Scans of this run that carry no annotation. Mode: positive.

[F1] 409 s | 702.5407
mz,intensity
337.2798,11
339.2773,8
355.0643,5
365.2609,9
366.2566,4
561.5172,88
702.5320,100

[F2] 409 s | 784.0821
mz,intensity
146.9806,19
184.0741,100
506.3553,17
526.3257,18
577.5038,37
578.5409,71
600.4933,50
698.4648,27
734.5503,42
734.5834,55
735.5469,62
756.5639,21
757.5394,63
784.0752,79

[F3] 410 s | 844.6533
mz,intensity
184.0732,13
786.5979,100
844.6484,17

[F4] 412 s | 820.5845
mz,intensity
170.0557,3
184.0745,11
651.5315,49
679.5539,2
762.5921,12
786.5807,2
810.6017,8
811.6039,3
812.6077,2
820.5912,100

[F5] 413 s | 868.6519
mz,intensity
184.0736,12
810.5980,100
868.6501,16

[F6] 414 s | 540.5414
mz,intensity
264.2692,27
265.2711,46
266.2747,22
283.2827,6
284.2855,4
504.5062,10
520.5064,4
521.5067,5
522.5141,100

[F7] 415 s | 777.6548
mz,intensity
184.0735,48
185.0763,5
361.2741,7
362.2762,7
387.2878,5
388.2917,6
416.2896,6
417.2979,5
636.5399,20
718.5737,10
719.5749,100

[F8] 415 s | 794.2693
mz,intensity
651.5325,9
652.5354,100
653.5399,23

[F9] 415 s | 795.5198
mz,intensity
652.5355,22
653.5384,37
654.5427,100

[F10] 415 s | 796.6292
mz,intensity
184.0744,4
627.5327,19
652.5339,5
653.5392,34
654.5432,28
655.5461,100

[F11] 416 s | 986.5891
mz,intensity
195.0360,10
651.5334,99
792.5503,100

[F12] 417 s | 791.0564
mz,intensity
164.0081,9
184.0736,14
253.0896,5
341.3075,5
575.5404,5
605.5480,49
627.5307,19
629.5505,4
649.5141,100
651.5287,11
747.4658,17
747.4918,40

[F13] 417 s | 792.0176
mz,intensity
651.5330,100

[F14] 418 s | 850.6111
mz,intensity
184.0725,7
185.0767,2
651.5328,27
768.5777,2
792.5496,25
850.6110,100

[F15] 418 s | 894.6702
mz,intensity
184.0734,10
753.5782,79
836.6129,100

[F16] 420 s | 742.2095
mz,intensity
379.2856,12
437.4198,100
503.4636,49
576.5539,29
600.5323,93
627.5303,100
627.5433,50

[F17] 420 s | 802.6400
mz,intensity
184.0738,15
744.5875,100
802.6350,18

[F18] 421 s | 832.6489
mz,intensity
184.0738,12
774.5944,100
832.6456,18

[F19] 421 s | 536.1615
mz,intensity
147.0644,15
149.0452,12
281.0494,100
299.0604,23
324.9966,6
326.9599,14
359.0246,8
415.0255,13
415.0432,7
503.1097,40
519.1322,8
536.1673,82

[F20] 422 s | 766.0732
mz,intensity
184.0738,73
387.2953,23
388.2902,20
580.5397,100
603.5382,44
604.5394,32
624.5070,30
624.5352,32
627.5461,22
628.5270,25
707.4881,16
745.5579,27
745.5945,16
746.5948,41

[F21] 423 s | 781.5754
mz,intensity
586.5175,6
587.5471,100
598.5475,12
722.5258,10
722.5544,17

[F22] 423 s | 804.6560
mz,intensity
184.0737,11
746.6014,100
804.6559,17

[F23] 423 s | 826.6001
mz,intensity
341.2995,4
627.5327,67
766.5618,6
768.5505,47
826.6049,100

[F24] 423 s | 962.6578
mz,intensity
184.0735,9
195.0337,2
574.5249,1
627.5280,16
767.5561,1
768.5630,24
768.6333,1
962.6584,100

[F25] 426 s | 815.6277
mz,intensity
184.0731,11
185.0743,4
186.0779,2
629.5457,1
630.5504,11
652.5327,1
674.5167,1
762.5870,2
764.5408,1
772.5039,2
784.5801,3
790.5527,1
801.5308,1
815.6204,100

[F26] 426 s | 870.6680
mz,intensity
184.0741,10
729.5748,6
812.6106,100
870.6649,16

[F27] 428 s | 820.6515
mz,intensity
184.0739,13
762.5972,100
820.6477,16

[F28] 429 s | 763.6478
mz,intensity
125.0000,6
184.0735,100
185.0764,38
761.1490,12

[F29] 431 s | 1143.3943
mz,intensity
184.0759,11
589.5640,10
590.4937,47
590.5515,9
590.5711,9
590.6151,6
591.4801,18
591.5004,12
591.5515,10
591.5794,9
762.5748,7
762.5979,100
1090.7758,5
1090.8107,8

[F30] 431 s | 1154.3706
mz,intensity
184.0701,10
601.5649,100
601.6027,8
602.5723,72
602.6065,25
762.5719,21
762.5883,14
762.6130,72
763.5973,46
784.5676,47
784.5869,28
784.6016,33
1137.7566,21
1154.3781,22

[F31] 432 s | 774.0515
mz,intensity
184.0722,35
264.2683,8
265.2710,8
563.5540,13
575.5651,32
593.5690,27
630.5540,16
631.5480,11
631.5641,17
632.5577,100
755.6258,58
756.6662,6
762.5921,38
763.6366,9

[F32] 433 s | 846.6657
mz,intensity
184.0735,12
788.6143,100
846.6675,12

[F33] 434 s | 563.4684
mz,intensity
159.0762,7
159.0837,5
201.0916,17
202.0921,15
209.1145,22
237.1134,29
293.1731,10
507.4026,15
517.4666,13
518.4597,67
527.4319,8
528.4473,100
546.4628,6
563.4700,64

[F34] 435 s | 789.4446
mz,intensity
124.9997,5
184.0730,100
185.0758,13
787.0720,4

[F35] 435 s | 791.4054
mz,intensity
124.9994,5
184.0729,100
185.0759,28
186.0765,14

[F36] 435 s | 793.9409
mz,intensity
184.0723,38
185.0762,23
186.0777,24
187.0812,10
188.0850,5
638.5490,6
651.5157,5
652.5376,100
735.5685,6

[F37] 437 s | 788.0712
mz,intensity
184.0730,100
185.0761,4

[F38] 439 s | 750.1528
mz,intensity
59.0642,7
606.5507,20
606.5677,7
608.5607,100

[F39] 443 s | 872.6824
mz,intensity
184.0732,11
814.6298,100
872.6794,18

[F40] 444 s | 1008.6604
mz,intensity
184.0734,6
814.6276,100
835.6582,15
1008.6549,30

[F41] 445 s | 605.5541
mz,intensity
59.0623,4
215.1432,5
217.0178,9
223.0526,5
243.1745,2
271.2043,10
279.1137,28
297.1210,3
335.1765,14
343.0823,4
411.0436,8
493.1901,4
549.2533,5
605.5469,100

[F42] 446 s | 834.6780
mz,intensity
184.0730,51
776.6147,100
791.4827,5

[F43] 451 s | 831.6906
mz,intensity
184.0724,19
637.5449,3
771.5906,2
771.6069,5
772.6160,2
773.6197,30
831.6810,100

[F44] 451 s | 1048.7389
mz,intensity
184.0712,6
988.5369,6
990.6976,100
1048.7428,28

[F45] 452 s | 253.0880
mz,intensity
59.0632,39
116.9682,71
134.9791,7
195.0357,100
253.0881,13

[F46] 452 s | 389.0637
mz,intensity
116.9682,34
134.9778,5
152.9896,4
195.0362,100
371.0544,21

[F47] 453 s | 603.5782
mz,intensity
59.0625,7
123.1179,2
195.0396,1
464.4256,1
464.4389,2
464.4712,1
530.4869,13
586.4532,1
603.5818,100

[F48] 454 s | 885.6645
mz,intensity
59.0632,6
59.0724,3
691.4955,2
700.5364,11
765.5024,5
765.5278,7
782.4739,8
825.5002,21
885.6716,100

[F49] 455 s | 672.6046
mz,intensity
59.0650,32
381.2252,9
399.2975,18
459.2668,6
525.4774,22
537.4698,23
547.0239,25
550.5660,7
590.4725,32
610.5064,14
614.5461,100
614.5734,7
639.4625,11
639.4910,22

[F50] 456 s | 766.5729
mz,intensity
321.3156,2
361.2728,12
376.2533,2
406.3085,9
581.5348,5
604.5830,4
625.5110,4
625.5510,6
651.5337,11
662.4716,4
662.5005,2
749.5038,5
764.1164,2
766.5633,100

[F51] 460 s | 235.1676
mz,intensity
57.0745,12
98.9741,5
179.1068,17
193.0214,18
217.0177,30
218.0996,8
235.1669,100

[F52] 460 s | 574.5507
mz,intensity
123.1213,7
250.2543,39
262.2524,100
280.2628,22
312.3199,10
500.4404,12
501.4476,82
539.4780,13
556.5516,12
572.7108,15

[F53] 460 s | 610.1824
mz,intensity
149.0449,3
221.0841,8
266.9986,9
268.9810,2
281.0514,13
285.0061,3
299.0622,3
326.9619,3
355.0698,50
371.0932,3
400.9883,8
415.0359,6
489.0572,4
610.1828,100

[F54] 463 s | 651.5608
mz,intensity
59.0623,100
262.2517,17
651.5524,95

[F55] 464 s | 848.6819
mz,intensity
184.0738,13
790.6274,100

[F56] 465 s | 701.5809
mz,intensity
59.0629,23
701.5750,100

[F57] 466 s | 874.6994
mz,intensity
184.0728,10
816.6439,100
874.7016,20

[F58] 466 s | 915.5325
mz,intensity
59.0633,9
195.0355,18
253.0880,32
721.5027,100
838.6223,6
857.4532,16
915.5279,7

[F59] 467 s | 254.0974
mz,intensity
59.0626,28
60.0653,21
115.9512,5
116.9686,51
117.9709,28
134.9800,7
135.9854,8
152.9931,4
195.0364,47
196.0394,100
254.0938,15

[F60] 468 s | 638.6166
mz,intensity
59.0625,11
59.0824,3
264.2682,6
314.2736,4
339.2911,4
363.2961,4
365.2905,6
490.3994,4
562.5326,3
562.5590,5
603.5264,22
620.5914,3
621.5219,11
638.6167,100

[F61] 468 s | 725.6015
mz,intensity
59.0628,100
508.4091,20
531.4759,82
621.0538,33
643.5222,45
665.4443,80

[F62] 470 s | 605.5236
mz,intensity
59.0633,14
217.0177,27
411.0444,25
541.4574,2
569.4525,7
605.5215,100

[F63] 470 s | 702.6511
mz,intensity
59.0628,36
313.2708,2
702.6438,100

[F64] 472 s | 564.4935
mz,intensity
165.0523,5
193.1171,8
249.1811,4
371.0560,5
463.4052,15
463.4149,12
491.4175,15
519.4713,84
519.5310,12
529.4423,9
529.4634,6
547.4761,46
547.5032,9
564.4991,100

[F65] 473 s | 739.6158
mz,intensity
59.0619,1
739.6081,100

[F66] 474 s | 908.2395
mz,intensity
184.0729,4
223.0600,5
299.0587,4
341.0258,8
355.0659,24
371.0958,20
371.1061,15
429.0908,4
429.1011,8
445.1221,11
519.1512,8
796.5687,14
796.6044,9
908.2347,100

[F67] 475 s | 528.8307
mz,intensity
163.0156,4
367.1965,100
507.3495,35
528.8373,55

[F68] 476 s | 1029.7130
mz,intensity
184.0728,7
857.6346,7
981.6282,11
1018.7189,100
1029.7045,11

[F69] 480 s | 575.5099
mz,intensity
59.0636,42
515.1846,21
575.5095,100

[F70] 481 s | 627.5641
mz,intensity
59.0633,57
293.2255,6
311.2534,18
313.2632,5
327.2921,6
328.2528,12
339.2869,19
341.3082,13
609.5151,11
627.5592,100

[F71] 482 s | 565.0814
mz,intensity
195.0347,29
268.9455,7
310.9987,10
329.0081,17
371.0536,100
565.0875,12

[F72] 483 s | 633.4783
mz,intensity
195.0364,3
617.5664,6
633.4847,100

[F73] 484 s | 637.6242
mz,intensity
59.0618,58
555.4327,100
602.5358,12

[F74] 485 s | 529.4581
mz,intensity
161.0987,5
217.0185,7
219.1749,5
235.1689,11
259.1654,6
335.0417,3
335.0675,3
335.1115,11
335.1299,12
405.3873,5
467.0810,4
487.4399,5
509.0222,4
529.4605,100

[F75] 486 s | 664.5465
mz,intensity
161.0963,29
203.1062,30
287.2337,15
288.2380,18
341.3041,56
342.3077,100
343.3109,60
361.2691,14
362.2779,21
363.2799,15
473.3989,43
529.4598,98
629.5349,31
647.5484,73

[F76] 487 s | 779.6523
mz,intensity
59.0630,3
237.0370,3
474.3117,6
617.5297,3
617.5840,8
638.5557,3
659.4724,2
667.5208,3
719.5178,9
741.4467,2
743.4532,3
744.6156,8
744.6373,18
779.6549,100

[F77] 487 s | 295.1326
mz,intensity
116.9682,60
134.9789,8
195.0357,91
237.0833,100
295.1354,6

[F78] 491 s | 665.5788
mz,intensity
287.2367,8
341.3096,8
342.3035,32
343.3080,23
343.3270,6
344.3144,20
363.2862,7
474.4075,6
530.4677,15
630.5457,25
647.5449,9
648.5497,25
648.5789,8
665.5812,100

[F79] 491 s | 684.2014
mz,intensity
147.0639,1
207.0318,2
221.0829,4
266.9991,1
281.0494,3
295.1033,1
324.9877,1
341.0167,16
355.0700,12
359.0252,3
400.9867,2
429.0867,26
475.0125,1
684.1989,100

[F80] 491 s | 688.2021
mz,intensity
59.0636,6
221.0823,9
343.0111,9
355.0664,5
356.0725,10
357.0739,13
430.0824,10
431.0898,13
432.0978,10
433.0782,7
433.0866,18
548.5315,5
671.5818,7
688.1982,100

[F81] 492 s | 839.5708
mz,intensity
184.0735,12
195.0359,64
645.6246,100
653.5435,28
654.5320,7
654.5602,64
655.6232,18
656.6172,30
779.5836,35
779.6379,10
780.5883,32
780.6160,57
792.5334,10
839.5745,45

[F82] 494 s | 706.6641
mz,intensity
59.0629,100
176.1277,45
184.0710,69
647.5404,86

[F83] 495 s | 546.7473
mz,intensity
124.1264,6
161.0969,13
203.1113,5
205.0817,5
219.1704,8
219.1822,6
220.1104,21
235.1666,13
261.1494,37
276.1719,64
487.4492,22
529.3849,9
529.4620,100
529.5018,9

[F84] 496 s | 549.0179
mz,intensity
107.0507,42
121.0657,5
149.0608,100
163.1129,22
167.0713,49
205.1227,11
219.1753,12
419.3518,96
475.4136,70
476.4174,5
531.4770,22

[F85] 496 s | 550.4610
mz,intensity
107.0502,26
108.0534,12
149.0602,48
150.0634,32
151.0666,9
163.1118,8
167.0705,25
168.0737,15
419.3522,13
420.3557,61
421.3594,77
476.4180,51
477.4208,100
533.4821,17

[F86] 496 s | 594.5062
mz,intensity
161.0966,38
203.1077,30
217.1606,9
219.0993,5
259.1684,8
310.3127,27
311.3149,20
327.3405,7
473.3977,35
487.4498,6
529.4601,100
545.4568,7
546.4568,5
594.5098,11

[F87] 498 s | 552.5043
mz,intensity
107.0502,17
150.0616,17
151.0661,23
168.0735,9
221.1757,9
421.3582,30
422.3628,48
423.3660,46
478.4188,43
479.4264,100
534.5280,28
535.4884,13
535.5003,10
535.5468,13

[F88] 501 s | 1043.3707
mz,intensity
184.0732,23
655.4004,9
859.6161,30
859.6474,70
860.6671,13
983.6520,100
1020.7098,15
1020.7390,50
1020.7712,19
1021.7322,60
1021.7653,31
1022.7158,24
1022.7505,71
1022.8074,11

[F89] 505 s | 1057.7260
mz,intensity
184.0739,5
529.4606,8
885.6688,9
999.7549,28
1009.6604,11
1044.7346,8
1045.7407,12
1046.7522,100

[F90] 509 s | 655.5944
mz,intensity
59.0638,27
311.2335,2
311.2466,2
355.2910,1
381.2935,2
382.3119,2
385.2860,3
387.2859,2
410.3269,3
637.5505,2
637.6068,2
637.6325,2
638.6093,2
655.5867,100

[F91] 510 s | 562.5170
mz,intensity
107.0517,19
149.0605,46
167.0693,44
219.1703,15
223.1315,9
267.3022,7
433.3667,50
489.4253,100
545.4758,7
545.5019,42
562.5232,63

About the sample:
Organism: Mus musculus
Health: control
Genotype: db/m control
Method: positive ion mode
Material: Retina
Title: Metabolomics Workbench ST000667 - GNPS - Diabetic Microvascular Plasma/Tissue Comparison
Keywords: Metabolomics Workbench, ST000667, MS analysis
